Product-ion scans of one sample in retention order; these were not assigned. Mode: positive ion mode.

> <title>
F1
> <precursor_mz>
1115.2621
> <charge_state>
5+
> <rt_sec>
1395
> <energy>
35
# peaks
[1352.730:100],
[1328.290:62],
[1365.069:60],
[1353.522:57],
[1331.852:54],
[1368.825:53],
[1081.440:53],
[1369.839:48],
[1082.351:46],
[1354.150:41]

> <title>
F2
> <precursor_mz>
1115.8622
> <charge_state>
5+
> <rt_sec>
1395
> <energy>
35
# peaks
[1353.346:100],
[1369.031:51],
[1328.313:36],
[1352.590:36],
[1365.179:35],
[1332.339:34],
[1357.001:31],
[1331.256:28],
[1366.042:26],
[1336.524:21]

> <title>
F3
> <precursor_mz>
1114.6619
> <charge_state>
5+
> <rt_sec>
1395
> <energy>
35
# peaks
[1352.499:100],
[1368.433:68],
[1080.865:52],
[1364.839:49],
[1331.658:46],
[1279.011:44],
[1348.042:44],
[1356.329:43],
[1351.761:38],
[1096.965:37]

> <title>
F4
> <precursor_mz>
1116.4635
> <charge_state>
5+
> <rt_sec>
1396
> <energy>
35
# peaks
[1353.754:100],
[1369.573:33],
[1366.332:28],
[1328.635:25],
[1349.450:24],
[1082.546:21],
[1332.660:21],
[1357.841:20],
[1365.418:19],
[1081.724:18]

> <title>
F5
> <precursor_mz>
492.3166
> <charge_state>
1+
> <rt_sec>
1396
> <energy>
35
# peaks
[448.326:100],
[406.364:4]

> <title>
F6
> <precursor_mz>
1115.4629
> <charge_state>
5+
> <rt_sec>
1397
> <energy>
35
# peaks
[1353.015:100],
[1353.986:76],
[1369.625:69],
[1081.449:59],
[1366.038:51],
[1352.171:44],
[1364.893:44],
[1082.566:41],
[1356.980:37],
[1361.392:33]

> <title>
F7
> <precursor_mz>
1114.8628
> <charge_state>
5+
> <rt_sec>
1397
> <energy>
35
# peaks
[1352.544:100],
[1327.724:39],
[1347.823:34],
[1364.638:33],
[1081.051:33],
[1368.385:28],
[1332.014:28],
[1331.022:24],
[1336.104:23],
[1369.046:21]

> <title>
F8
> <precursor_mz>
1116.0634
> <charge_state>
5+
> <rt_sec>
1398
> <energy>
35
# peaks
[1353.254:100],
[1369.278:37],
[1365.543:33],
[1081.777:30],
[1328.411:25],
[1349.000:21],
[1357.117:20],
[1357.942:18],
[1332.666:16],
[1097.446:15]

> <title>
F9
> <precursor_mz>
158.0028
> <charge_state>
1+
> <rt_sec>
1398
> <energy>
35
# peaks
[116.984:100],
[106.939:28]

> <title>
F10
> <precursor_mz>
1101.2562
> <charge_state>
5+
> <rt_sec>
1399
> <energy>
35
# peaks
[1334.941:100],
[1067.462:56],
[1347.616:49],
[1335.599:45],
[1310.521:38],
[1346.775:38],
[1313.701:35],
[1072.214:33],
[1350.621:27],
[1314.845:25]

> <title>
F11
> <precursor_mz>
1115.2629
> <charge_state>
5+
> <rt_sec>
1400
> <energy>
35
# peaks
[1352.735:100],
[1365.180:77],
[1353.569:61],
[1354.277:56],
[1369.594:48],
[1082.012:44],
[1328.143:41],
[1331.484:37],
[1324.965:35],
[1279.634:34]

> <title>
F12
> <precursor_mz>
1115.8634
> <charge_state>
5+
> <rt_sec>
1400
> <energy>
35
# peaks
[1353.527:100],
[1352.746:93],
[1368.984:63],
[1365.409:59],
[1331.672:50],
[1356.996:47],
[1348.780:45],
[1081.431:38],
[1328.644:33],
[1332.811:33]

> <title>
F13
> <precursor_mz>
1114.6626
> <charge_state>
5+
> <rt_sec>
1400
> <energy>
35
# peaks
[1352.314:100],
[1364.991:56],
[1368.489:53],
[1081.027:49],
[1356.442:48],
[1327.563:44],
[1278.864:42],
[1360.496:42],
[1347.639:35],
[1331.526:34]

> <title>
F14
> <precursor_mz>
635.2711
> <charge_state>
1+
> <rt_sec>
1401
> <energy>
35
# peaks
[617.249:100],
[480.225:6],
[498.233:5],
[589.327:5],
[468.169:3]

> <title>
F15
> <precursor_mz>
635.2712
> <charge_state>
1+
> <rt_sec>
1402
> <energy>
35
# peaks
[617.213:100],
[618.252:30],
[480.244:6],
[498.180:5],
[589.299:5],
[468.230:3]

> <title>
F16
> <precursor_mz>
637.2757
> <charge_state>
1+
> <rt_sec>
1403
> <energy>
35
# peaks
[619.284:100],
[618.472:47],
[617.383:12],
[500.310:7],
[482.332:6],
[591.425:5],
[590.552:3],
[470.268:2],
[499.323:2]

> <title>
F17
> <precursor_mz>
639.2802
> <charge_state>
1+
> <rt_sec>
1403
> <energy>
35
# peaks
[621.267:100],
[620.443:49],
[619.265:16],
[502.215:8],
[484.292:6],
[593.356:4],
[618.328:4],
[470.221:2],
[592.410:2]

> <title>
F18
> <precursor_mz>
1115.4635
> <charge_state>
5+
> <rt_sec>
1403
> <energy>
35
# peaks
[1352.833:100],
[1353.503:81],
[1081.388:70],
[1332.014:54],
[1364.427:52],
[1351.942:50],
[1327.656:43],
[1369.096:42],
[1365.561:41],
[1356.964:37]

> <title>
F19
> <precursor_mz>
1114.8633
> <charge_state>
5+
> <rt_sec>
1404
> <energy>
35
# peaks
[1352.358:100],
[1364.840:53],
[1368.775:45],
[1356.703:43],
[1330.833:41],
[1081.098:40],
[1327.581:37],
[1324.176:34],
[1348.167:33],
[1371.225:31]

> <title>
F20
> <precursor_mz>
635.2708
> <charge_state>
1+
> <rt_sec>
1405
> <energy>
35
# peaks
[617.277:100],
[618.222:29],
[498.205:5],
[480.195:5],
[589.278:5],
[468.159:3],
[607.222:3],
[590.301:2]

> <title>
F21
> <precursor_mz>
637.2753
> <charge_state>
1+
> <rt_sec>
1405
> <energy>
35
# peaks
[619.276:100],
[618.429:40],
[617.450:14],
[482.301:6],
[500.299:6],
[591.461:6],
[470.271:2],
[499.366:2]

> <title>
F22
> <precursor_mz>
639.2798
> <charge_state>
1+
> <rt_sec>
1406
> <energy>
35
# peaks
[621.222:100],
[620.410:36],
[619.391:19],
[502.262:7],
[593.304:5],
[484.432:5],
[618.261:3],
[483.702:3],
[591.242:2],
[501.267:2]

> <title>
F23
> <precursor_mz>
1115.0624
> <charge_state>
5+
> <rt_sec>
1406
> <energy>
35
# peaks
[1352.682:100],
[1081.419:49],
[1327.759:40],
[1330.906:35],
[1331.885:35],
[1368.903:35],
[1279.261:34],
[1364.896:33],
[1364.061:28],
[1097.284:26]

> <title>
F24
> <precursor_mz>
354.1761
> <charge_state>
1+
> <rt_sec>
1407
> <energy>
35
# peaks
[318.874:100],
[230.915:36],
[300.961:23],
[318.046:16],
[249.021:11],
[127.016:6],
[319.868:5],
[335.214:4],
[105.041:3],
[336.312:2]

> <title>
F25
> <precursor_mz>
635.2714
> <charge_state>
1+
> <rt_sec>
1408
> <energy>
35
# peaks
[617.187:100],
[589.279:8],
[480.246:6],
[498.190:3],
[607.312:3],
[468.160:2]

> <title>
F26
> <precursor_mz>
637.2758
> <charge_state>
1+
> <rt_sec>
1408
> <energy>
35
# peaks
[619.242:100],
[618.530:42],
[617.243:12],
[591.266:11],
[500.145:7],
[609.228:7],
[482.214:6],
[470.223:3],
[474.194:3],
[589.290:2]

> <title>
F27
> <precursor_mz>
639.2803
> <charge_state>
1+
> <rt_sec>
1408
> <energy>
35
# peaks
[621.239:100],
[620.494:23],
[619.185:20],
[593.368:8],
[502.180:8],
[611.173:7],
[591.276:5],
[484.228:4],
[474.256:3],
[472.062:2]

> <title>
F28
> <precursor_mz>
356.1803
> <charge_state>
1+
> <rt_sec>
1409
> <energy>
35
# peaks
[320.872:100],
[231.008:30],
[302.913:28],
[320.047:22],
[249.008:14],
[127.154:4],
[105.011:4],
[233.107:3],
[248.288:2]

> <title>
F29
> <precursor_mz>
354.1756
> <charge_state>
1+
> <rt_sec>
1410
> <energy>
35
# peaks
[318.814:100],
[230.898:35],
[301.014:23],
[249.015:12],
[317.890:6],
[319.857:4],
[127.019:4],
[105.127:3],
[335.146:3],
[248.174:3]

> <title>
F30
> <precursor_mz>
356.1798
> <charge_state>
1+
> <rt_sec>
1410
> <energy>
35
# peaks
[320.897:100],
[230.904:33],
[302.978:24],
[249.032:13],
[319.830:11],
[127.108:4],
[105.101:3],
[338.245:3],
[248.006:2],
[232.961:2]

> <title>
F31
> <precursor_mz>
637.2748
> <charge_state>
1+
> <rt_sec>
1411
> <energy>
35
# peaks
[619.259:100],
[618.351:19],
[591.365:12],
[609.256:10],
[617.182:9],
[474.289:6],
[590.713:6],
[589.259:4],
[500.280:4],
[482.243:4]

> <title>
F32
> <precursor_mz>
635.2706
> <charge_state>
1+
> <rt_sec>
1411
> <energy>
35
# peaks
[617.176:100],
[589.229:15],
[607.229:11],
[472.180:6],
[480.219:5],
[454.094:4],
[498.237:3],
[470.167:3],
[603.263:2]

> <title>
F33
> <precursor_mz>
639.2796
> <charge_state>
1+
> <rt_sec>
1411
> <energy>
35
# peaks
[621.258:100],
[619.176:23],
[620.416:15],
[611.224:14],
[593.327:14],
[591.333:7],
[474.210:7],
[502.242:6],
[484.322:5],
[476.265:5]

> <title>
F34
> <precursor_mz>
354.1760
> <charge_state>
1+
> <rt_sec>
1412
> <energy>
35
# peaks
[318.843:100],
[230.878:33],
[301.005:24],
[248.983:12],
[317.938:10],
[127.004:5],
[335.223:5],
[319.894:4],
[337.212:4],
[267.081:4]

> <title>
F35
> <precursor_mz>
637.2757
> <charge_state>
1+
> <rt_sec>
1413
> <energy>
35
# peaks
[619.214:100],
[618.292:18],
[591.355:16],
[609.207:16],
[617.229:11],
[474.171:6],
[482.295:5],
[472.215:5],
[500.297:5],
[589.194:5]

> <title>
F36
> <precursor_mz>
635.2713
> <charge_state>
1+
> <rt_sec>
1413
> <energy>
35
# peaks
[617.210:100],
[589.165:19],
[607.163:15],
[472.174:8],
[480.254:5],
[498.164:4],
[470.122:4],
[454.201:4]

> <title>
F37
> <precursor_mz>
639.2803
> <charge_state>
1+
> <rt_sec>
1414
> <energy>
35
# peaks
[621.213:100],
[619.246:23],
[611.147:19],
[620.291:19],
[591.250:14],
[593.258:14],
[474.196:9],
[484.069:6],
[476.282:5],
[502.207:5]

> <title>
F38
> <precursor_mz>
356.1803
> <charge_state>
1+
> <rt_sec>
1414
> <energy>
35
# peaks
[320.825:100],
[230.868:35],
[303.038:24],
[248.919:14],
[320.034:13],
[338.398:6],
[126.965:3],
[337.371:3],
[314.821:3]

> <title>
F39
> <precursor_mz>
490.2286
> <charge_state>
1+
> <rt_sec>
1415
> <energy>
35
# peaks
[207.092:100],
[472.549:84],
[225.064:48],
[455.018:18],
[179.174:14],
[437.021:11],
[151.198:7],
[231.042:5],
[454.126:4],
[314.954:4]

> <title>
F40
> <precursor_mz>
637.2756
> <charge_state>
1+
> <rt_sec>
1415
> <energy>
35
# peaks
[619.287:100],
[618.329:20],
[591.239:20],
[609.224:18],
[617.172:11],
[474.202:8],
[472.187:6],
[589.277:6],
[608.388:6],
[590.447:5]

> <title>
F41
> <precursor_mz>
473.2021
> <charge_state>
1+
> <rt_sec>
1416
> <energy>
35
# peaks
[225.239:100],
[207.194:84],
[455.077:50],
[437.179:25],
[454.135:17],
[149.052:14],
[249.096:11],
[464.152:10],
[436.516:9],
[333.016:8]

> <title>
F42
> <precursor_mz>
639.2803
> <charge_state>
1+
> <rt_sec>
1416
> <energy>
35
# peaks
[621.219:100],
[620.359:41],
[619.296:29],
[611.210:28],
[593.273:18],
[591.306:16],
[474.148:11],
[610.164:10],
[476.246:8],
[502.254:7]

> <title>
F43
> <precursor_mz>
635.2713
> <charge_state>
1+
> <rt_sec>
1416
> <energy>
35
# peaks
[617.154:100],
[589.307:22],
[607.173:19],
[472.149:8],
[498.152:5],
[454.259:4],
[480.211:4],
[470.257:3]

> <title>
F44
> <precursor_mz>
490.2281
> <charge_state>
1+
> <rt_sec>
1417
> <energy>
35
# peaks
[207.118:100],
[472.689:73],
[224.983:62],
[179.082:18],
[455.066:16],
[471.535:10],
[437.125:9],
[151.167:7],
[248.925:5],
[454.304:5]

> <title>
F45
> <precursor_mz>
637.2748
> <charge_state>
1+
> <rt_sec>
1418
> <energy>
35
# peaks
[619.266:100],
[618.470:38],
[591.229:23],
[609.347:23],
[617.265:14],
[474.195:9],
[472.065:8],
[590.399:7],
[589.263:7],
[608.341:6]

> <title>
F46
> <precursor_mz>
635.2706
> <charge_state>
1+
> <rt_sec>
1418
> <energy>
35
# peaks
[617.172:100],
[589.254:19],
[607.179:15],
[472.148:8],
[480.163:6],
[498.174:5],
[454.222:4],
[468.179:3],
[470.151:3]

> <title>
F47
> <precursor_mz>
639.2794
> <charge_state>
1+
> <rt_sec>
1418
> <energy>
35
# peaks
[621.239:100],
[620.339:40],
[619.248:24],
[611.216:21],
[591.272:16],
[593.270:14],
[473.990:13],
[610.369:10],
[592.380:7],
[502.247:7]

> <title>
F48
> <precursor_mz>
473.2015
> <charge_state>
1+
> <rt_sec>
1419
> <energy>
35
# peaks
[225.005:100],
[455.214:73],
[207.184:54],
[436.669:23],
[453.994:17],
[437.329:16],
[249.083:12],
[149.194:11],
[179.014:10],
[463.691:10]

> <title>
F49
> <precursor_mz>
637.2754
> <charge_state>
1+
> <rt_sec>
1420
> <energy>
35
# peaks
[619.244:100],
[617.235:95],
[618.228:45],
[620.274:18],
[609.145:15],
[589.248:13],
[591.181:12],
[607.192:12],
[472.094:10],
[498.145:5]

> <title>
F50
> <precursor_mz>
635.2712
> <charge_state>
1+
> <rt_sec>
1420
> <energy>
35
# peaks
[617.228:100],
[589.214:16],
[607.184:14],
[472.265:6],
[480.250:6],
[498.196:4],
[454.198:3],
[470.210:3],
[468.248:2]

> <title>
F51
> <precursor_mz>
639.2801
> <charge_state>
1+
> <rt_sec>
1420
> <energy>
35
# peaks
[621.243:100],
[620.224:39],
[619.259:25],
[611.240:17],
[593.282:15],
[591.262:13],
[610.431:11],
[474.171:11],
[592.261:8],
[618.361:7]

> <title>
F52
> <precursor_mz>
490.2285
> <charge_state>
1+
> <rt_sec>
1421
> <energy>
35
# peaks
[207.076:100],
[472.810:69],
[225.153:60],
[454.753:30],
[471.769:26],
[179.206:12],
[436.819:8],
[151.187:7],
[470.249:6],
[189.158:5]

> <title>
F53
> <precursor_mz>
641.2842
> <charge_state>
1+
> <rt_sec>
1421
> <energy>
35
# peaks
[623.315:100],
[621.263:40],
[622.228:30],
[593.300:20],
[613.273:20],
[476.226:14],
[620.344:13],
[612.393:10],
[595.278:9],
[458.206:6]

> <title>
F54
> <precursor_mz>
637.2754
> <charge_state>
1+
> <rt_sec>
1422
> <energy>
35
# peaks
[619.216:100],
[617.256:99],
[618.242:43],
[620.217:17],
[607.236:15],
[589.220:15],
[591.283:13],
[609.238:11],
[472.238:10],
[608.481:7]

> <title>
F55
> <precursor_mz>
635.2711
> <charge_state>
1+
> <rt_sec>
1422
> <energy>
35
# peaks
[617.235:100],
[589.242:19],
[607.162:15],
[472.284:8],
[480.233:6],
[498.130:5],
[454.167:4],
[468.181:3],
[470.336:3]

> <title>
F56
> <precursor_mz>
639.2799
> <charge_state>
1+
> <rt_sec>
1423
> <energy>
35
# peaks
[621.205:100],
[620.250:40],
[619.282:29],
[611.232:23],
[591.286:16],
[593.377:16],
[474.188:12],
[610.347:10],
[592.408:10],
[502.181:7]

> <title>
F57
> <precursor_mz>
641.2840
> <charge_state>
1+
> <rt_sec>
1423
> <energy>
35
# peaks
[623.294:100],
[621.189:53],
[622.404:47],
[593.256:31],
[613.244:26],
[620.319:15],
[476.193:13],
[612.343:12],
[595.323:11],
[486.271:8]

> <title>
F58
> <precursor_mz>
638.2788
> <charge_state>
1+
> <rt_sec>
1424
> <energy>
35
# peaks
[619.122:100],
[620.220:51],
[609.227:28],
[591.262:21],
[592.251:15],
[474.192:13],
[610.275:13],
[617.254:13],
[472.182:9],
[500.185:8]

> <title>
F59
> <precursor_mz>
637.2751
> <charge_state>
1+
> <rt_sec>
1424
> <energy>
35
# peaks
[619.256:100],
[617.265:98],
[618.436:58],
[589.213:20],
[620.286:16],
[607.173:15],
[591.297:14],
[609.246:14],
[472.125:13],
[608.440:9]

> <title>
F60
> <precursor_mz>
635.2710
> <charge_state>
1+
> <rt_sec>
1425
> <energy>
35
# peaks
[617.203:100],
[589.329:22],
[607.220:16],
[472.231:10],
[480.166:6],
[498.094:5],
[454.163:5],
[470.137:4],
[468.151:2]

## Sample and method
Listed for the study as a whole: Physcomitrium patens, blank sample
Instrument: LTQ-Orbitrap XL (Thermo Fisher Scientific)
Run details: tissue: gametophore; treatment: 18O treatment; strain: Gransden; organism: Physcomitrium patens
Title: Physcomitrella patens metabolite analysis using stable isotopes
